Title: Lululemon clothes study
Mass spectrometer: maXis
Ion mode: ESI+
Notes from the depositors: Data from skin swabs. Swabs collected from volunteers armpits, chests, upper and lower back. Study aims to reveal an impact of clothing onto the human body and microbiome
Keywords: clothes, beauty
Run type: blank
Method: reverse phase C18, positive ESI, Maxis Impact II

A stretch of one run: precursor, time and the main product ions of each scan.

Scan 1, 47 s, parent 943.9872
598.711(15) 682.280(23) 708.813(11) 860.269(15) 874.486(9) 943.989(100)

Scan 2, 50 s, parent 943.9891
449.870(13) 487.857(11) 664.828(7) 697.450(20) 740.695(17) 807.406(19) 920.439(7) 943.996(100)

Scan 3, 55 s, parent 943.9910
231.222(5) 257.100(18) 307.166(15) 567.890(11) 699.135(17) 848.519(9) 879.968(19) 886.318(19) 943.994(100)

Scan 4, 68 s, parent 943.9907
360.819(5) 612.739(12) 631.425(14) 644.710(13) 665.095(20) 778.727(20) 795.853(11) 854.410(8) 880.777(14) 943.992(100)

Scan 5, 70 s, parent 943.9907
492.708(4) 546.669(10) 555.814(14) 588.677(14) 653.223(9) 679.735(19) 739.655(13) 786.096(22) 798.754(16) 882.811(19) 943.996(100)

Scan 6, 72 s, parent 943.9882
89.937(4) 337.139(15) 407.098(16) 452.700(12) 522.733(14) 588.831(12) 598.813(16) 603.667(22) 671.916(14) 706.799(12) 770.699(9) 871.691(13) 943.999(100)

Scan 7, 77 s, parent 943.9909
384.442(5) 426.045(20) 459.727(23) 470.705(12) 566.693(16) 576.850(12) 644.349(16) 653.038(11) 726.771(26) 930.999(9) 943.988(100)

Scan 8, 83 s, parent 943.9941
195.814(10) 353.105(5) 617.816(31) 653.232(5) 685.598(27) 776.576(22) 811.075(29) 936.439(13) 944.001(100)

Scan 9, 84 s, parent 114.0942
96.084(24) 97.064(19) 114.091(100)

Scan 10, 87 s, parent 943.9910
185.156(3) 422.768(10) 478.580(3) 525.948(3) 552.612(7) 651.635(3) 710.622(10) 883.129(8) 922.022(10) 944.002(100)

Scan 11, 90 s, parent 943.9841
359.296(7) 449.795(7) 525.867(3) 613.928(2) 641.357(8) 656.995(3) 658.778(4) 750.959(6) 752.619(5) 780.690(6) 781.374(5) 798.563(8) 810.828(4) 813.745(6) 814.376(8) 832.865(5) 845.313(10) 847.840(5) 852.816(8) 927.013(5) 941.024(6) 943.992(100)

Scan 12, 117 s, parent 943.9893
223.091(17) 300.842(10) 339.942(14) 470.391(4) 520.237(19) 671.705(4) 697.034(4) 798.805(16) 803.726(20) 807.852(10) 821.009(13) 839.250(12) 850.822(10) 862.415(18) 910.725(16) 943.989(100)

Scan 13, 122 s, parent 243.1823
102.095(74) 123.124(27) 226.030(13) 243.186(100)

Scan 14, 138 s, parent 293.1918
102.092(41) 103.098(16) 123.105(17) 145.044(15) 156.013(7) 162.086(20) 193.138(24) 202.084(20) 202.106(100) 203.108(14) 203.136(20) 228.128(14) 228.977(12) 246.933(11) 263.956(12) 266.882(13) 291.181(17) 293.196(40)

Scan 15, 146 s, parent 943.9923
121.035(15) 203.064(27) 223.091(17) 407.998(16) 486.793(15) 622.891(20) 651.945(13) 656.764(9) 836.937(22) 872.209(15) 941.890(7) 944.000(100)

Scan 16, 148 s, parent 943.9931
394.856(16) 472.540(18) 549.713(16) 564.770(12) 645.291(16) 655.744(12) 721.740(14) 736.982(19) 756.716(11) 812.614(20) 846.297(9) 859.184(5) 930.666(8) 943.988(100)

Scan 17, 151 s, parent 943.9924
181.082(17) 210.137(3) 395.425(12) 396.027(9) 453.013(9) 492.826(3) 496.737(9) 546.746(9) 678.819(14) 831.793(10) 941.509(11) 943.996(100)

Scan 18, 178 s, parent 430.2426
124.122(19) 159.062(12) 171.067(14) 172.038(10) 216.123(100) 217.132(48) 244.990(12) 262.908(16) 299.231(17) 347.176(8) 396.079(14) 414.901(22)

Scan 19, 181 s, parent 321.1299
107.071(14) 113.098(18) 115.074(13) 123.123(12) 135.081(11) 137.102(13) 149.060(12) 149.082(16) 157.064(13) 170.014(18) 197.124(19) 201.040(13) 218.978(13) 234.235(12) 260.142(14) 278.032(14) 278.181(10) 280.865(15) 282.064(19) 287.066(7) 303.296(8) 316.144(14) 319.204(9) 321.132(100)

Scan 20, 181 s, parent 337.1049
83.023(13) 202.801(4) 238.091(12) 270.158(21) 319.285(21) 334.927(13) 335.014(13) 337.104(100)

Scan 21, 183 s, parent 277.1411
127.038(25) 163.106(18) 175.147(5) 186.068(24) 216.920(17) 243.126(15) 259.006(15) 260.164(20) 277.141(100)

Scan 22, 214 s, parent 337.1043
105.075(18) 230.075(20) 261.998(14) 284.907(11) 297.078(20) 301.893(14) 313.060(15) 324.968(14) 337.104(100)

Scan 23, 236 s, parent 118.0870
99.954(21) 118.088(100)

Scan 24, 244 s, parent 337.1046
150.059(5) 253.970(29) 263.868(5) 288.860(5) 294.893(18) 296.057(22) 317.200(24) 335.145(16) 335.178(15) 335.218(29) 337.104(100)

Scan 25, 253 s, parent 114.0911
96.086(36) 114.092(100)

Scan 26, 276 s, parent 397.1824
99.080(5) 249.858(1) 275.084(2) 312.157(4) 337.110(2) 369.055(2) 392.394(3) 395.220(2) 397.184(100)

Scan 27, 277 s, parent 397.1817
200.989(8) 265.160(5) 274.856(13) 302.052(6) 379.247(8) 381.301(12) 381.418(8) 395.231(9) 397.183(100)

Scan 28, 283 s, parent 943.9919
250.907(14) 263.122(21) 280.868(17) 335.138(20) 361.746(16) 362.929(16) 366.146(10) 371.032(16) 458.302(5) 523.011(20) 600.745(12) 674.573(9) 682.801(9) 692.535(38) 695.048(16) 725.259(41) 737.955(14) 786.788(13) 807.569(13) 830.865(9) 835.423(15) 927.255(10) 941.768(9) 943.997(100)

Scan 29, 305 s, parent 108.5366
89.000(19) 97.007(27) 98.513(100) 99.528(29) 108.538(25)

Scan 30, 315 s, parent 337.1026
302.364(30) 306.990(29) 318.933(14) 334.895(16) 337.105(100)

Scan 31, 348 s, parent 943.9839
186.960(5) 242.004(13) 304.213(13) 347.211(25) 362.834(23) 442.488(25) 486.222(5) 516.849(25) 649.025(20) 679.060(16) 754.236(22) 785.030(28) 798.192(32) 821.090(9) 823.043(13) 833.744(11) 871.393(5) 887.035(17) 906.776(15) 943.992(100)

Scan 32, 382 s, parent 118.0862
99.532(17) 118.087(100)

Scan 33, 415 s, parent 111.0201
91.030(65) 96.008(79) 98.961(63) 100.010(100) 102.949(58) 106.145(56) 109.021(58)

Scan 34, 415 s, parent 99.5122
99.514(100)

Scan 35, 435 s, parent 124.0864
123.092(25) 123.964(11) 124.033(15) 124.087(100)

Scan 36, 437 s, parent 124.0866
123.094(26) 124.038(25) 124.088(100)

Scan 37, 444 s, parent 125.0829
75.947(100)

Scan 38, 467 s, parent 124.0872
123.094(25) 124.035(14) 124.086(100) 124.133(11)

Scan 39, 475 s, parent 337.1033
157.119(21) 233.897(25) 278.858(19) 337.102(100)

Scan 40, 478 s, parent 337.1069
95.085(16) 180.875(12) 181.087(21) 185.012(11) 194.159(21) 198.018(19) 230.041(9) 238.140(18) 291.914(13) 326.203(11) 331.066(16) 335.312(18) 337.104(100)
